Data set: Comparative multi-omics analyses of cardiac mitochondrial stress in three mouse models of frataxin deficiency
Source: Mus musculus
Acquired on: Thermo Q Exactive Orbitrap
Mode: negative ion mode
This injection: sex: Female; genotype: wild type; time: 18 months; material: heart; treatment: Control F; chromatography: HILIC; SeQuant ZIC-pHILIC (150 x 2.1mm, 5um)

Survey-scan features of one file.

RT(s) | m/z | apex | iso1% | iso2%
708 | 287.050 | 1.0e6 | - | -
708 | 132.034 | 3.6e5 | - | -
708 | 145.062 | 3.5e5 | - | -
709 | 89.024 | 5.6e6 | - | -
710 | 109.004 | 2.5e6 | - | -
710 | 188.056 | 2.2e5 | 9 | -
711 | 247.049 | 2.1e5 | - | -
714 | 122.025 | 3.2e5 | - | -
714 | 161.045 | 2.7e5 | 8 | -
714 | 382.100 | 2.3e5 | 15 | -
714 | 221.025 | 2.0e5 | - | -
715 | 179.056 | 2.4e6 | 8 | -
715 | 304.044 | 9.0e5 | 7 | -
715 | 200.056 | 3.0e5 | - | -
715 | 215.033 | 2.8e5 | - | -
715 | 204.051 | 2.4e5 | - | -
716 | 239.077 | 3.5e6 | 9 | 2
716 | 151.015 | 1.0e6 | 9 | -
716 | 225.062 | 3.8e5 | 8 | -
716 | 105.960 | 1.9e5 | - | -
718 | 402.987 | 2.7e5 | 8 | -
719 | 170.997 | 2.0e5 | - | -
719 | 518.069 | 1.8e5 | 22 | -
720 | 270.932 | 1.2e6 | - | -
720 | 537.016 | 2.8e5 | - | -
720 | 365.002 | 2.6e5 | - | -
720 | 253.009 | 2.3e5 | - | -
721 | 88.004 | 1.2e6 | - | -
721 | 175.025 | 3.6e5 | 9 | -
721 | 171.014 | 2.7e5 | - | -
721 | 171.012 | 1.8e5 | - | -
723 | 515.033 | 1.1e6 | 11 | 5
723 | 312.026 | 3.5e5 | - | -
723 | 150.998 | 2.1e5 | - | -
724 | 171.006 | 3.7e7 | 3 | 1
724 | 343.020 | 1.8e7 | 8 | 3
724 | 140.012 | 3.4e6 | - | -
724 | 229.012 | 1.2e6 | 6 | 2
724 | 401.025 | 7.4e5 | 11 | 3
724 | 78.959 | 5.1e5 | - | -
726 | 558.064 | 9.2e5 | 17 | 5
729 | 119.035 | 2.5e6 | - | -
729 | 88.004 | 1.2e6 | - | -
729 | 131.035 | 4.9e5 | - | -
729 | 112.999 | 4.3e5 | - | -
730 | 174.041 | 5.8e6 | 7 | 1
730 | 363.033 | 9.7e5 | 11 | 3
730 | 75.009 | 8.6e5 | - | -
730 | 448.113 | 2.0e5 | 21 | -
731 | 381.044 | 5.4e5 | - | -
731 | 495.042 | 4.1e5 | 14 | -
733 | 382.042 | 2.2e5 | - | -
735 | 210.028 | 2.6e6 | 5 | 1
735 | 323.028 | 1.1e6 | 11 | -
735 | 78.959 | 3.8e5 | - | -
735 | 192.018 | 2.6e5 | - | -
739 | 426.022 | 4.3e6 | 10 | 2
739 | 255.075 | 7.1e5 | 7 | -
739 | 156.030 | 2.1e5 | - | -
740 | 613.139 | 2.1e5 | 22 | -
741 | 191.020 | 2.6e6 | 7 | -
741 | 147.030 | 2.5e6 | 6 | 1
741 | 243.027 | 1.7e6 | 7 | 2
741 | 209.030 | 8.0e5 | - | -
741 | 87.009 | 6.0e5 | - | -
741 | 316.034 | 3.7e5 | 9 | 5
743 | 112.052 | 2.2e6 | - | -
743 | 129.019 | 1.9e6 | 6 | -
743 | 239.034 | 6.6e5 | 5 | 5
743 | 401.057 | 3.3e5 | 14 | -
743 | 383.047 | 2.4e5 | 15 | -
743 | 435.054 | 1.9e5 | 16 | -
744 | 302.533 | 2.8e5 | - | -
744 | 419.068 | 1.8e5 | 17 | -
745 | 606.074 | 1.8e6 | 21 | 6
745 | 333.059 | 2.9e5 | 10 | -
746 | 101.024 | 6.1e5 | - | -
746 | 445.053 | 5.9e5 | 14 | -
748 | 96.969 | 3.1e6 | - | -
748 | 122.025 | 3.5e5 | - | -
749 | 347.040 | 3.2e6 | 9 | 2
749 | 224.023 | 1.7e6 | 7 | 4
749 | 298.024 | 7.6e5 | 9 | 5
749 | 288.997 | 3.0e5 | - | -
749 | 307.007 | 2.4e5 | - | -
749 | 322.000 | 1.9e5 | - | -
750 | 268.983 | 4.0e5 | - | -
750 | 341.004 | 2.5e5 | - | -
750 | 523.999 | 2.2e5 | - | -
751 | 117.019 | 8.3e7 | - | -
751 | 78.959 | 1.6e6 | - | -
753 | 445.017 | 1.1e6 | 12 | 3
753 | 132.946 | 4.9e5 | - | -
753 | 326.989 | 2.1e5 | - | -
754 | 73.029 | 2.2e6 | 3 | -
755 | 117.019 | 8.6e7 | 4 | 1
755 | 214.996 | 1.4e6 | - | -
755 | 99.009 | 1.2e6 | 5 | -
755 | 174.947 | 2.6e5 | - | -
755 | 194.954 | 1.8e5 | - | -
756 | 176.936 | 1.5e7 | 0 | 1
756 | 112.052 | 1.9e6 | - | -
756 | 88.004 | 1.1e6 | - | -
756 | 132.946 | 6.5e5 | - | -
756 | 178.973 | 2.4e5 | - | -
756 | 156.991 | 2.2e5 | - | -
756 | 134.943 | 2.2e5 | - | -
756 | 158.925 | 2.0e5 | - | -
756 | 152.996 | 1.9e5 | - | -
758 | 96.969 | 4.6e7 | 0 | 1
758 | 194.946 | 4.3e7 | 0 | 2
758 | 292.923 | 1.1e7 | - | -
758 | 78.959 | 2.8e6 | - | -
758 | 390.900 | 1.6e6 | - | -
758 | 117.024 | 6.3e5 | 5 | 11
758 | 103.040 | 4.1e5 | - | -
758 | 117.014 | 2.8e5 | - | -
758 | 117.052 | 2.5e5 | - | -
759 | 512.822 | 8.3e5 | 6 | 6
759 | 414.846 | 6.4e5 | - | -
759 | 488.877 | 4.3e5 | - | -
759 | 122.025 | 3.7e5 | - | -
759 | 294.927 | 3.0e5 | - | -
759 | 138.020 | 2.9e5 | - | -
759 | 586.854 | 2.3e5 | - | -
760 | 101.024 | 6.2e5 | 7 | -
761 | 129.019 | 7.0e5 | - | -
761 | 116.035 | 5.8e5 | - | -
761 | 117.054 | 1.9e5 | - | -
765 | 412.882 | 6.3e5 | - | -
765 | 314.905 | 5.2e5 | - | -
768 | 89.024 | 4.8e6 | - | -
768 | 74.025 | 4.8e5 | - | -
768 | 133.052 | 3.7e5 | - | -
769 | 510.859 | 1.9e5 | - | -
770 | 259.022 | 5.7e5 | 7 | -
770 | 356.999 | 3.4e5 | 8 | -
775 | 89.024 | 4.5e6 | - | -
775 | 196.895 | 1.1e6 | - | -
775 | 135.971 | 2.8e5 | - | -
779 | 216.928 | 3.2e5 | - | -
779 | 135.030 | 2.6e5 | - | -
780 | 145.014 | 3.5e5 | 6 | -
782 | 103.004 | 3.6e5 | - | -
782 | 210.008 | 1.8e5 | - | -
783 | 101.024 | 6.0e5 | - | -
787 | 133.008 | 3.0e5 | - | -
788 | 112.999 | 4.2e5 | - | -
789 | 252.973 | 2.2e5 | - | -
792 | 74.025 | 4.1e5 | - | -
792 | 230.991 | 3.7e5 | 5 | -
793 | 133.014 | 7.8e7 | 5 | 1
793 | 274.025 | 4.3e5 | - | -
793 | 127.015 | 3.7e5 | - | -
794 | 275.022 | 2.1e6 | 9 | 2
794 | 308.992 | 3.5e5 | 10 | 7
796 | 87.009 | 5.4e5 | - | -
796 | 168.991 | 2.3e5 | - | -
796 | 132.973 | 2.2e5 | - | -
797 | 133.009 | 5.8e5 | 4 | -
797 | 133.018 | 3.7e5 | - | -
797 | 71.014 | 3.1e5 | - | -
797 | 460.028 | 1.9e5 | - | -
798 | 115.004 | 4.6e6 | 5 | 1
798 | 89.024 | 4.4e6 | - | -
799 | 362.051 | 2.0e6 | 11 | 2
803 | 565.047 | 1.3e6 | 17 | 5
803 | 130.087 | 3.7e5 | - | -
805 | 89.024 | 3.9e6 | - | -
806 | 259.022 | 1.2e6 | 7 | 2
807 | 356.999 | 3.6e5 | 8 | -
814 | 165.019 | 2.0e5 | 11 | -
815 | 505.988 | 4.0e5 | - | -
817 | 423.022 | 2.0e5 | 14 | -
821 | 89.024 | 4.0e6 | - | -
823 | 207.015 | 2.4e6 | 7 | -
825 | 135.030 | 5.5e6 | 4 | -
830 | 191.020 | 5.2e5 | - | -
830 | 306.066 | 2.2e5 | 22 | -
830 | 709.121 | 1.8e5 | 25 | 12
832 | 305.069 | 2.9e6 | 25 | -
832 | 611.144 | 2.9e6 | 24 | 9
832 | 633.127 | 2.4e5 | 26 | -
835 | 89.024 | 3.9e6 | - | -
837 | 195.992 | 2.7e5 | - | -
837 | 209.030 | 2.0e5 | - | -
842 | 184.985 | 3.0e5 | - | -
843 | 89.024 | 3.6e6 | - | -
851 | 665.068 | 4.2e5 | 23 | 8
852 | 332.031 | 9.0e5 | 21 | -
855 | 89.024 | 3.7e6 | - | -
859 | 289.068 | 9.3e5 | 11 | 2
859 | 271.057 | 2.5e5 | 10 | -
865 | 535.084 | 7.7e5 | 37 | -
865 | 205.035 | 3.5e5 | 7 | -
867 | 387.035 | 4.8e5 | 11 | -
867 | 88.988 | 3.9e5 | - | -
868 | 371.538 | 3.1e5 | 8 | -
869 | 194.936 | 3.2e5 | - | -
871 | 264.942 | 2.6e5 | - | -
873 | 194.927 | 5.9e6 | 0 | 9
873 | 96.960 | 2.8e6 | - | -
874 | 216.909 | 3.9e5 | - | -
874 | 98.956 | 2.1e5 | - | -
876 | 122.025 | 4.0e5 | - | -
876 | 205.000 | 2.4e5 | 7 | -
876 | 155.002 | 2.4e5 | - | -
878 | 336.016 | 4.8e5 | 8 | -
884 | 138.971 | 2.0e5 | - | -
885 | 194.906 | 1.8e5 | - | -
888 | 155.002 | 2.2e5 | - | -
892 | 155.002 | 2.1e5 | - | -
893 | 89.024 | 3.7e6 | - | -
895 | 88.004 | 1.2e6 | - | -
899 | 173.009 | 1.5e6 | 7 | 1
899 | 129.019 | 1.0e6 | - | -
901 | 111.009 | 6.0e5 | 9 | -
901 | 122.025 | 3.8e5 | - | -
902 | 191.020 | 1.5e7 | 7 | 1
902 | 294.993 | 2.8e5 | - | -
903 | 89.024 | 3.6e6 | - | -
906 | 217.003 | 4.4e5 | 8 | -
907 | 87.009 | 5.4e5 | - | -
907 | 201.025 | 2.4e5 | - | -
907 | 155.002 | 2.2e5 | - | -
910 | 122.025 | 3.8e5 | - | -
919 | 230.530 | 9.1e5 | 14 | -
919 | 462.067 | 6.1e5 | 15 | 3
922 | 89.024 | 3.6e6 | - | -
922 | 101.024 | 5.6e5 | - | -
922 | 112.999 | 4.0e5 | - | -
937 | 89.024 | 3.5e6 | - | -
947 | 145.098 | 2.1e6 | 7 | -
970 | 101.024 | 5.4e5 | - | -
974 | 122.025 | 4.1e5 | - | -
975 | 89.024 | 3.2e6 | - | -
977 | 173.104 | 2.0e6 | 7 | -
979 | 89.024 | 3.6e6 | - | -
985 | 89.024 | 3.5e6 | - | -
988 | 110.025 | 4.8e5 | - | -
988 | 155.002 | 2.3e5 | - | -
998 | 134.895 | 1.2e6 | - | -
998 | 75.009 | 9.7e5 | - | -
998 | 105.019 | 3.8e5 | - | -
998 | 103.040 | 3.7e5 | - | -
999 | 194.906 | 9.1e5 | - | -
999 | 122.025 | 4.1e5 | - | -
1002 | 101.024 | 5.5e5 | - | -
1003 | 89.024 | 3.5e6 | - | -
1008 | 89.024 | 3.5e6 | - | -
1011 | 89.024 | 3.6e6 | - | -
1031 | 136.892 | 3.4e5 | - | -
1031 | 124.040 | 3.3e5 | - | -
1032 | 116.928 | 1.4e6 | - | -
1038 | 89.024 | 3.4e6 | - | -
1038 | 117.019 | 1.8e6 | - | -
1038 | 88.004 | 1.0e6 | - | -
1038 | 122.025 | 4.5e5 | 7 | -
1038 | 137.024 | 3.0e5 | - | -
1043 | 147.020 | 2.6e5 | - | -
1048 | 221.025 | 6.7e5 | - | -
1048 | 179.014 | 5.8e5 | 5 | -
1048 | 87.009 | 5.2e5 | - | -
1048 | 110.025 | 5.2e5 | - | -
1048 | 127.015 | 3.9e5 | - | -
1050 | 89.024 | 3.4e6 | - | -
1050 | 163.025 | 3.8e5 | - | -
1050 | 127.001 | 3.3e5 | - | -
